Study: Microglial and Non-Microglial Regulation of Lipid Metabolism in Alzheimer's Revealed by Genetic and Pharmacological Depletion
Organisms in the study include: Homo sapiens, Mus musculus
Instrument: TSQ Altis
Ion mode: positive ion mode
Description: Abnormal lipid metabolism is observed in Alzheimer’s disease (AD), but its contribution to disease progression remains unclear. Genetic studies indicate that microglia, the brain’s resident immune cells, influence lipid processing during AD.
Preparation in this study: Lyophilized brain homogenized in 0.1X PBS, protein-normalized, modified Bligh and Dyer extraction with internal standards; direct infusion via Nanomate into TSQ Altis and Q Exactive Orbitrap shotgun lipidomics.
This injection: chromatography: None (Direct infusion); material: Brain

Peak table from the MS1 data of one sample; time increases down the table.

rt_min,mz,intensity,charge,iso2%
6.25,892.5,3.4e5,-,-
6.26,780.5,8.6e5,-,-
6.26,822.2,4.7e5,-,-
6.26,759.6,4.3e5,-,-
6.26,710.7,3.9e5,-,-
6.26,615.4,3.9e5,-,-
6.26,852.1,3.0e5,-,-
6.27,621.4,4.2e5,-,-
6.27,835.6,4.0e5,-,-
6.27,690.9,3.3e5,-,-
6.27,882.5,3.0e5,-,-
6.27,645.0,3.0e5,-,-
6.27,884.5,2.9e5,-,-
6.29,631.6,5.5e5,-,-
6.29,730.5,4.8e5,-,-
6.29,967.5,4.4e5,-,-
6.29,700.0,4.0e5,-,-
6.29,731.5,3.7e5,-,-
6.29,732.5,3.4e5,-,-
6.29,677.5,3.3e5,-,-
6.29,811.8,3.2e5,-,-
6.29,674.0,3.1e5,-,-
6.29,745.2,3.0e5,-,-
6.29,961.4,2.9e5,-,-
6.30,667.3,5.0e5,1,-
6.30,735.9,4.1e5,-,-
6.30,778.9,3.6e5,-,-
6.31,727.5,3.7e5,-,-
6.31,721.4,3.6e5,-,-
6.31,832.2,3.6e5,-,-
6.31,829.5,3.6e5,-,-
6.33,664.6,6.4e5,-,-
6.33,836.6,3.4e5,-,-
6.33,921.7,3.0e5,-,-
6.33,833.8,3.0e5,-,-
6.34,626.3,7.0e5,-,-
6.34,629.6,3.4e5,-,-
6.34,657.0,3.0e5,-,-
6.35,729.0,3.5e5,-,-
6.35,831.5,3.4e5,-,-
6.35,618.8,3.3e5,-,-
6.35,664.1,3.1e5,-,-
6.35,749.7,2.9e5,-,-
6.37,903.2,4.1e5,-,-
6.37,648.7,3.8e5,-,-
6.37,878.7,3.3e5,-,-
6.38,750.2,3.5e5,-,-
6.38,676.7,3.0e5,-,-
6.39,753.5,8.0e5,-,-
6.39,631.5,4.7e5,-,-
6.39,746.1,4.7e5,-,-
6.39,687.2,4.4e5,-,-
6.39,653.1,4.3e5,1,-
6.39,717.5,3.6e5,-,-
6.39,674.4,3.5e5,-,-
6.39,747.9,3.2e5,-,-
6.41,975.3,3.1e5,-,-
6.41,912.9,2.9e5,-,-
6.41,895.8,2.9e5,-,-
6.42,663.4,4.6e5,-,-
6.42,971.5,3.8e5,1,-
6.42,703.0,2.9e5,-,-
6.43,881.6,3.5e5,-,-
6.43,643.5,3.0e5,-,-
6.43,889.0,3.0e5,-,-
6.45,708.4,4.0e5,-,-
6.45,913.9,3.9e5,-,-
6.45,822.9,3.7e5,-,-
6.45,621.1,3.6e5,-,-
6.45,633.0,3.1e5,-,-
6.45,716.4,2.9e5,-,-
6.45,677.9,2.9e5,-,-
6.46,901.7,6.0e5,1,-
6.46,722.9,4.2e5,-,-
6.46,915.5,3.5e5,-,-
6.47,803.5,7.6e5,-,-
6.47,760.2,4.6e5,-,-
6.47,617.4,4.3e5,-,-
6.47,659.1,3.1e5,-,-
6.47,911.7,3.0e5,-,-
6.50,822.5,4.9e5,-,-
6.50,917.6,4.1e5,-,-
6.50,622.4,3.3e5,-,-
6.50,614.8,3.0e5,-,-
6.51,802.5,7.5e5,-,-
6.51,711.7,3.8e5,-,-
6.51,640.5,3.6e5,-,-
6.53,674.8,3.6e5,-,-
6.53,897.5,3.2e5,-,-
6.53,830.2,3.2e5,-,-
6.53,889.4,2.9e5,-,-
6.54,918.4,3.1e5,-,-
6.55,703.3,5.1e5,-,-
6.55,826.5,3.3e5,-,-
6.55,983.3,3.0e5,-,-
6.55,846.8,2.9e5,-,-
6.57,638.8,4.2e5,-,-
6.57,610.8,4.1e5,-,-
6.57,920.6,3.6e5,-,-
6.57,962.1,3.5e5,-,-
6.57,996.3,3.3e5,-,-
6.57,843.5,3.1e5,-,-
6.57,858.2,3.0e5,-,-
6.58,730.1,5.5e5,-,-
6.58,762.3,3.5e5,-,-
6.58,674.5,3.0e5,-,-
6.59,645.6,3.4e5,-,-
6.59,751.2,3.4e5,-,-
6.61,749.1,3.4e5,-,-
6.62,951.6,5.3e5,-,-
6.62,618.5,3.2e5,-,-
6.62,883.7,3.1e5,-,-
6.63,806.3,4.8e5,-,-
6.63,715.4,2.9e5,-,-
6.65,603.0,4.2e5,-,-
6.65,665.1,3.2e5,-,-
6.65,732.7,3.2e5,-,-
6.65,958.0,3.1e5,-,-
6.65,917.0,2.9e5,-,-
6.66,623.1,3.8e5,-,-
6.66,616.5,3.2e5,-,-
6.66,786.1,3.2e5,-,-
6.67,834.3,4.2e5,-,-
6.67,758.2,3.0e5,-,-
6.69,827.9,4.1e5,-,-
6.69,916.5,3.4e5,-,-
6.69,862.5,3.1e5,-,-
6.69,724.9,3.0e5,-,-
6.69,754.8,2.9e5,-,-
6.71,707.2,3.7e5,-,-
6.71,944.3,3.5e5,-,-
6.73,872.5,4.1e5,-,-
6.73,710.2,3.9e5,-,-
6.74,950.6,3.4e5,-,-
6.74,612.6,3.0e5,-,-
6.75,832.6,7.4e5,-,-
6.77,630.8,4.0e5,-,-
6.77,897.8,3.2e5,-,-
6.78,632.9,3.3e5,-,-
6.79,704.9,3.8e5,-,-
6.79,913.6,3.5e5,-,-
6.79,706.6,3.1e5,-,-
6.81,882.8,2.9e5,1,-
6.82,644.9,4.5e5,-,-
6.82,645.6,3.9e5,-,-
6.82,826.3,3.7e5,-,-
6.82,685.6,3.7e5,-,-
6.83,989.8,4.5e5,-,-
6.83,640.9,4.4e5,-,-
6.83,833.7,3.6e5,-,-
6.87,943.8,5.6e5,-,-
6.87,848.1,3.9e5,-,-
6.87,674.9,3.4e5,-,-
6.87,830.2,3.1e5,-,-
6.89,748.6,3.1e5,-,-
6.90,966.5,4.7e5,-,-
6.90,635.0,3.9e5,-,-
6.91,779.8,5.7e5,-,-
6.93,992.1,2.9e5,-,-
6.94,703.0,3.2e5,-,-
